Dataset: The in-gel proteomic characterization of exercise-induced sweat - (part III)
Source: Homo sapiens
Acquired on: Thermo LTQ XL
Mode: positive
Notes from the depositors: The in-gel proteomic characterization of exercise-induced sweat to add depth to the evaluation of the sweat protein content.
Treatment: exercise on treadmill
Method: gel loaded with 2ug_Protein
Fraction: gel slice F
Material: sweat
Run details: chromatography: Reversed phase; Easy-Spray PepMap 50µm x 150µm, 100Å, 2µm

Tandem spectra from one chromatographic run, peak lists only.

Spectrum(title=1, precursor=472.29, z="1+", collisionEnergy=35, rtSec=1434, peakList={140.10: 63, 157.12: 20, 158.04: 79, 173.13: 11, 175.08: 177, 194.10: 11, 195.19: 14, 201.02: 10, 210.10: 14, 212.10: 124, 230.13: 33, 255.01: 999, 272.18: 353, 280.16: 59, 324.27: 17, 385.37: 24, 393.29: 25, 425.33: 12, 426.41: 11, 430.29: 19, 436.34: 35, 437.38: 36, 442.30: 165, 454.26: 152, 455.24: 72})

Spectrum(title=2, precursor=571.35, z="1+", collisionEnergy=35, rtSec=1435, peakList={175.15: 59, 195.16: 17, 212.13: 143, 230.11: 18, 254.35: 73, 255.16: 798, 271.34: 35, 272.14: 264, 282.22: 23, 296.15: 24, 323.22: 17, 325.26: 20, 349.23: 16, 350.23: 24, 351.22: 49, 354.21: 106, 368.19: 192, 385.27: 80, 406.21: 19, 437.27: 24, 454.35: 76, 472.34: 43, 525.34: 29, 526.52: 16, 528.40: 24, 529.43: 16, 535.36: 77, 536.39: 48, 537.38: 26, 540.80: 23, 541.46: 184, 548.47: 17, 553.33: 999, 554.43: 279, 561.55: 27, 562.50: 23})

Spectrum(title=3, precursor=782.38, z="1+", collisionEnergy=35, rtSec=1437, peakList={285.08: 100, 288.17: 126, 298.17: 200, 315.19: 130, 316.18: 144, 333.18: 999, 334.15: 175, 386.20: 82, 387.27: 82, 405.17: 97, 414.27: 186, 415.16: 106, 422.28: 80, 432.25: 473, 444.15: 262, 450.36: 274, 462.28: 83, 480.30: 626, 489.26: 247, 501.21: 160, 551.34: 125, 573.28: 165, 590.46: 129, 591.31: 438, 592.37: 144, 600.27: 490, 601.31: 107, 608.27: 702, 618.32: 772, 636.26: 860, 729.36: 95, 734.46: 107, 746.41: 111, 747.40: 167, 752.42: 95, 764.38: 705})

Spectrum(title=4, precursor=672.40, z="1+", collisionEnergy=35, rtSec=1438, peakList={201.12: 15, 212.12: 52, 255.07: 385, 270.19: 63, 272.23: 127, 288.17: 30, 338.17: 13, 351.21: 12, 355.22: 20, 367.40: 11, 368.28: 46, 383.22: 33, 385.27: 50, 437.34: 12, 454.32: 34, 455.31: 29, 472.30: 59, 571.45: 23, 592.60: 12, 593.45: 54, 594.38: 10, 598.49: 13, 610.46: 50, 611.45: 26, 619.42: 31, 628.47: 999, 630.43: 21, 636.45: 21, 637.46: 65, 638.48: 30, 642.47: 64, 654.49: 314, 655.49: 167})

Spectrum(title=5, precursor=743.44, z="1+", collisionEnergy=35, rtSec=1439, peakList={254.14: 50, 255.12: 249, 272.16: 130, 320.08: 173, 322.13: 16, 323.20: 21, 326.24: 28, 337.03: 136, 338.19: 18, 341.09: 44, 355.10: 46, 359.22: 28, 368.24: 47, 385.40: 53, 408.28: 30, 409.29: 34, 426.20: 31, 427.18: 17, 434.15: 16, 436.14: 162, 444.43: 18, 454.21: 117, 455.23: 20, 472.39: 85, 571.50: 54, 654.43: 26, 663.73: 18, 664.51: 55, 681.56: 59, 699.47: 513, 701.47: 26, 707.47: 47, 708.47: 52, 713.50: 85, 725.49: 999, 726.57: 133})

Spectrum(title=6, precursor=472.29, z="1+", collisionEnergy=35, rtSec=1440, peakList={140.12: 67, 157.03: 16, 158.04: 95, 173.24: 17, 175.06: 191, 194.13: 18, 195.26: 15, 210.01: 15, 212.10: 136, 230.10: 29, 237.14: 11, 238.13: 11, 254.40: 119, 255.18: 999, 272.08: 385, 280.28: 61, 324.13: 19, 342.16: 12, 385.32: 21, 393.32: 26, 425.30: 14, 426.28: 17, 430.28: 17, 436.27: 39, 437.28: 34, 442.39: 169, 454.23: 188, 455.27: 76})

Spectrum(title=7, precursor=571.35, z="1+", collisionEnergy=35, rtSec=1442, peakList={175.12: 69, 195.18: 16, 212.06: 149, 230.14: 15, 255.03: 846, 271.56: 60, 272.24: 229, 282.09: 30, 296.36: 15, 323.14: 16, 325.23: 27, 350.36: 31, 351.29: 47, 354.19: 107, 367.70: 28, 368.32: 150, 385.32: 93, 437.38: 20, 454.30: 85, 472.30: 48, 493.41: 16, 498.14: 15, 509.46: 18, 514.39: 39, 525.41: 23, 528.39: 19, 529.43: 18, 535.23: 82, 536.39: 51, 537.36: 29, 540.83: 41, 541.46: 170, 553.35: 999, 554.42: 276, 561.24: 16, 562.01: 46})

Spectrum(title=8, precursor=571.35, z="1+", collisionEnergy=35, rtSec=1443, peakList={175.07: 65, 194.12: 17, 212.11: 146, 230.17: 19, 255.08: 790, 272.08: 299, 282.25: 23, 296.24: 19, 325.26: 21, 350.25: 21, 351.33: 56, 354.25: 103, 368.19: 164, 385.20: 69, 406.33: 18, 420.33: 19, 437.37: 26, 454.39: 73, 472.33: 46, 493.32: 16, 514.38: 44, 517.44: 20, 519.36: 17, 525.36: 21, 528.33: 19, 529.43: 16, 535.47: 64, 536.47: 42, 537.50: 30, 541.35: 213, 548.62: 18, 553.37: 999, 554.41: 285, 560.70: 20, 561.73: 48, 562.53: 30})

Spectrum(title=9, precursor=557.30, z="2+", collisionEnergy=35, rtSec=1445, peakList={214.16: 37, 288.30: 280, 297.11: 38, 325.05: 77, 338.89: 55, 343.10: 91, 355.18: 47, 382.06: 44, 383.02: 138, 387.29: 63, 426.27: 43, 432.74: 40, 441.92: 67, 443.10: 95, 450.73: 80, 454.21: 111, 459.12: 121, 472.14: 238, 500.30: 75, 511.22: 110, 529.23: 212, 538.32: 36, 539.27: 163, 540.32: 39, 547.68: 48, 548.46: 167, 585.42: 502, 642.44: 999, 643.46: 60, 771.48: 504, 772.55: 41, 808.42: 98, 826.35: 175, 900.56: 242, 921.48: 36, 939.51: 82})

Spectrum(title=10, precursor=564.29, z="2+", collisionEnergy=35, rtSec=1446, peakList={175.11: 55, 229.15: 66, 258.09: 168, 286.16: 52, 288.31: 111, 329.19: 87, 357.13: 222, 435.74: 66, 467.29: 63, 468.23: 93, 485.21: 204, 500.40: 45, 514.39: 999, 515.31: 96, 527.99: 42, 529.09: 51, 545.26: 61, 546.21: 129, 547.31: 161, 554.67: 173, 555.54: 201, 596.34: 72, 597.27: 57, 614.24: 337, 615.24: 67, 643.37: 792, 644.34: 105, 721.39: 39, 753.56: 50, 754.51: 77, 771.48: 999, 772.57: 167, 840.38: 60, 870.57: 215, 871.65: 46, 953.42: 89})

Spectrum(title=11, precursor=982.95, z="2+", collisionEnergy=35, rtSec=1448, peakList={544.26: 29, 603.47: 184, 604.54: 31, 673.30: 25, 700.32: 19, 718.50: 35, 772.85: 23, 787.36: 70, 788.30: 88, 805.16: 195, 828.48: 35, 829.49: 35, 837.65: 43, 846.64: 50, 860.85: 39, 869.32: 45, 870.09: 29, 901.32: 36, 909.88: 40, 910.51: 48, 933.42: 30, 934.10: 27, 942.52: 999, 943.15: 391, 950.80: 38, 951.41: 181, 956.65: 36, 964.96: 130, 965.83: 451, 1160.63: 257, 1161.63: 124, 1275.85: 28, 1344.72: 54, 1345.60: 140, 1346.58: 61, 1362.68: 21})

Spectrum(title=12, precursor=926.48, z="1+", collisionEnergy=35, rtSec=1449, peakList={423.30: 21, 445.29: 17, 531.47: 15, 599.44: 12, 651.38: 44, 680.46: 14, 681.49: 24, 694.56: 27, 698.43: 999, 711.56: 17, 734.47: 12, 752.27: 24, 866.58: 12, 882.66: 11, 891.48: 10, 892.55: 14, 896.51: 22, 897.54: 19, 907.55: 17, 908.57: 79, 909.52: 48})

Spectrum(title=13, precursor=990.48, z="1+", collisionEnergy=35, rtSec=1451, peakList={926.52: 999, 972.65: 14})

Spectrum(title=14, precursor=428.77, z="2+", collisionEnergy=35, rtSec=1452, peakList={157.06: 10, 184.97: 44, 268.10: 11, 272.09: 28, 286.20: 36, 339.18: 15, 341.06: 68, 357.08: 13, 367.19: 52, 384.59: 13, 385.24: 54, 398.36: 15, 400.26: 14, 410.27: 40, 411.18: 23, 419.84: 999, 421.14: 11, 454.32: 12, 472.33: 219, 571.39: 97, 672.50: 468, 725.51: 58, 743.48: 226})

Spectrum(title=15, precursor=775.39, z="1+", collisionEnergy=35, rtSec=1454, peakList={684.41: 17, 693.58: 20, 694.48: 10, 711.47: 999, 756.71: 10, 757.55: 20, 766.22: 11})

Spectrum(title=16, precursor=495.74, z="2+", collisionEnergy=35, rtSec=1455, peakList={164.03: 11, 181.09: 31, 199.04: 15, 216.03: 168, 361.16: 20, 378.10: 19, 388.27: 597, 451.24: 22, 459.01: 242, 460.09: 24, 464.50: 41, 465.36: 17, 469.37: 22, 473.15: 32, 474.06: 23, 477.22: 56, 478.25: 122, 479.10: 24, 486.54: 56, 487.40: 28, 531.39: 11, 630.45: 14, 775.43: 999, 776.50: 127})

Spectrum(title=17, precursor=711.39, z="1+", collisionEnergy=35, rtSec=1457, peakList={238.13: 60, 284.04: 39, 300.25: 22, 301.29: 43, 323.23: 82, 333.20: 82, 344.12: 73, 351.17: 84, 361.16: 29, 379.17: 44, 443.42: 41, 444.24: 38, 457.40: 30, 493.41: 75, 496.27: 38, 509.44: 76, 514.39: 52, 519.27: 38, 531.40: 328, 537.34: 135, 554.28: 36, 555.45: 39, 564.66: 24, 565.45: 73, 597.30: 33, 614.49: 47, 638.59: 26, 642.59: 21, 650.52: 26, 651.48: 99, 668.49: 30, 676.35: 95, 677.45: 96, 679.49: 31, 693.45: 999, 694.48: 568})

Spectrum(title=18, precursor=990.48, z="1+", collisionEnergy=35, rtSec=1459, peakList={926.58: 999, 972.56: 15})

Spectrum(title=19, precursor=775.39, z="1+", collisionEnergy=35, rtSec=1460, peakList={684.45: 17, 693.48: 24, 694.45: 12, 711.47: 999, 757.44: 26, 761.47: 12, 766.24: 25})

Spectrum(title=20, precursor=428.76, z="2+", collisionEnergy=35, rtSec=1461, peakList={185.07: 36, 268.15: 13, 272.21: 36, 286.16: 37, 318.87: 15, 336.03: 12, 339.18: 19, 341.03: 175, 357.34: 14, 358.26: 15, 358.98: 10, 367.12: 54, 382.13: 13, 383.22: 11, 385.18: 82, 398.27: 11, 400.22: 19, 409.70: 15, 410.34: 77, 411.27: 33, 419.86: 999, 420.48: 58, 421.82: 11, 454.36: 13, 472.34: 237, 532.56: 14, 571.44: 98, 672.51: 478, 673.47: 20, 725.49: 58, 743.52: 244, 744.55: 13})

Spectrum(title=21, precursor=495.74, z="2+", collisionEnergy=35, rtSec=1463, peakList={163.92: 10, 181.10: 36, 198.21: 16, 199.13: 16, 216.05: 176, 361.29: 16, 378.04: 16, 388.33: 649, 443.33: 13, 451.27: 15, 452.10: 11, 459.00: 240, 460.15: 19, 464.58: 15, 465.35: 17, 469.35: 20, 473.20: 38, 474.04: 15, 476.65: 25, 477.42: 49, 478.30: 116, 479.04: 23, 486.10: 29, 487.07: 57, 531.29: 12, 775.48: 999, 776.48: 157})

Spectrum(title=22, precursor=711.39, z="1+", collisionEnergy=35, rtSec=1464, peakList={238.16: 47, 284.06: 37, 301.23: 38, 315.02: 28, 323.26: 82, 333.26: 94, 344.09: 94, 351.30: 64, 361.22: 47, 379.21: 37, 440.32: 32, 443.31: 38, 444.30: 58, 493.33: 53, 496.36: 37, 509.45: 85, 514.38: 59, 519.17: 37, 531.45: 324, 536.49: 28, 537.42: 148, 555.37: 37, 565.29: 77, 597.21: 36, 614.31: 40, 624.38: 27, 633.37: 43, 638.63: 40, 642.46: 34, 651.24: 134, 675.26: 26, 676.43: 114, 677.43: 72, 679.56: 29, 693.49: 999, 694.50: 553})

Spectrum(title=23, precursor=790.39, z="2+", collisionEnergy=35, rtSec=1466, peakList={303.14: 110, 416.29: 86, 517.37: 167, 543.57: 112, 552.42: 121, 557.43: 125, 588.45: 105, 608.12: 166, 617.08: 233, 667.54: 68, 673.62: 832, 685.47: 999, 686.50: 228, 717.39: 123, 735.32: 111, 755.13: 209, 773.08: 87, 781.43: 152, 828.50: 82, 845.54: 880, 846.60: 258, 895.26: 102, 956.70: 74, 957.59: 64, 974.62: 630, 975.63: 196, 1085.69: 80, 1086.69: 78, 1103.64: 566, 1104.68: 225, 1214.65: 107, 1232.68: 376, 1233.65: 125, 1345.83: 100, 1433.66: 124, 1451.77: 69})

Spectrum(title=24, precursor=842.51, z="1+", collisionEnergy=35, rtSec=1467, peakList={254.20: 66, 255.14: 113, 272.16: 174, 282.02: 64, 306.15: 43, 320.16: 53, 337.23: 44, 353.26: 75, 368.20: 54, 385.42: 66, 410.22: 37, 421.59: 41, 422.28: 45, 435.57: 44, 436.22: 435, 440.42: 37, 454.20: 179, 472.30: 125, 482.19: 74, 507.41: 45, 508.28: 56, 535.21: 290, 553.30: 231, 571.44: 122, 654.49: 48, 672.57: 58, 780.63: 71, 798.54: 758, 806.49: 60, 807.46: 62, 810.81: 56, 812.50: 184, 820.65: 41, 823.85: 115, 824.61: 999, 825.62: 156})

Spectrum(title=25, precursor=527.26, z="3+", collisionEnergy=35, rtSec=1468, peakList={207.08: 59, 234.97: 67, 348.02: 18, 423.38: 14, 449.39: 75, 477.20: 11, 487.79: 26, 503.83: 17, 543.44: 11, 552.32: 80, 552.93: 28, 608.03: 38, 617.02: 328, 673.57: 999, 754.93: 16})

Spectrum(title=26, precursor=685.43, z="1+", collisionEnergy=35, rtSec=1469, peakList={365.14: 11, 383.29: 12, 497.32: 25, 513.47: 20, 522.37: 25, 539.45: 157, 540.44: 34, 557.37: 999, 641.50: 25, 650.56: 20, 666.79: 10, 667.57: 76, 668.49: 114})

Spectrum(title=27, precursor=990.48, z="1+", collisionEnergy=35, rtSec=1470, peakList={909.61: 11, 926.52: 999, 972.51: 17})

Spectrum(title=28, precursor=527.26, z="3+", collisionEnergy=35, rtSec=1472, peakList={207.06: 65, 235.03: 66, 303.14: 13, 348.00: 14, 423.36: 13, 449.35: 68, 487.91: 33, 503.77: 16, 507.04: 13, 552.44: 89, 608.02: 29, 617.00: 337, 655.55: 11, 658.29: 14, 673.55: 999, 755.01: 17})

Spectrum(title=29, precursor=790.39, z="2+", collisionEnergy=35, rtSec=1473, peakList={303.19: 113, 416.42: 78, 517.43: 172, 543.35: 87, 552.49: 161, 557.44: 138, 588.42: 86, 607.84: 171, 617.09: 233, 664.58: 76, 667.55: 74, 673.55: 820, 685.50: 999, 686.52: 215, 717.51: 162, 735.32: 90, 755.21: 131, 772.73: 183, 781.47: 135, 828.56: 80, 845.61: 849, 846.63: 262, 895.28: 93, 957.60: 90, 974.60: 645, 975.59: 214, 1085.69: 77, 1086.56: 80, 1103.62: 588, 1104.73: 219, 1214.69: 88, 1232.73: 352, 1233.86: 106, 1345.79: 127, 1433.76: 86, 1451.76: 70})

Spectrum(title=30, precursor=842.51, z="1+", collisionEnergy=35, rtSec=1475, peakList={254.16: 50, 255.16: 143, 272.09: 167, 282.23: 50, 306.09: 50, 320.04: 53, 323.08: 55, 337.18: 42, 353.07: 77, 368.29: 64, 383.32: 35, 385.41: 73, 419.19: 40, 422.21: 85, 436.11: 420, 437.21: 35, 440.14: 46, 454.21: 182, 472.35: 129, 482.36: 66, 507.24: 35, 508.20: 57, 525.35: 38, 535.30: 258, 553.32: 226, 571.38: 132, 654.45: 45, 672.44: 58, 780.56: 105, 798.56: 688, 800.59: 42, 806.60: 60, 807.55: 62, 812.63: 145, 824.60: 999, 825.64: 161})
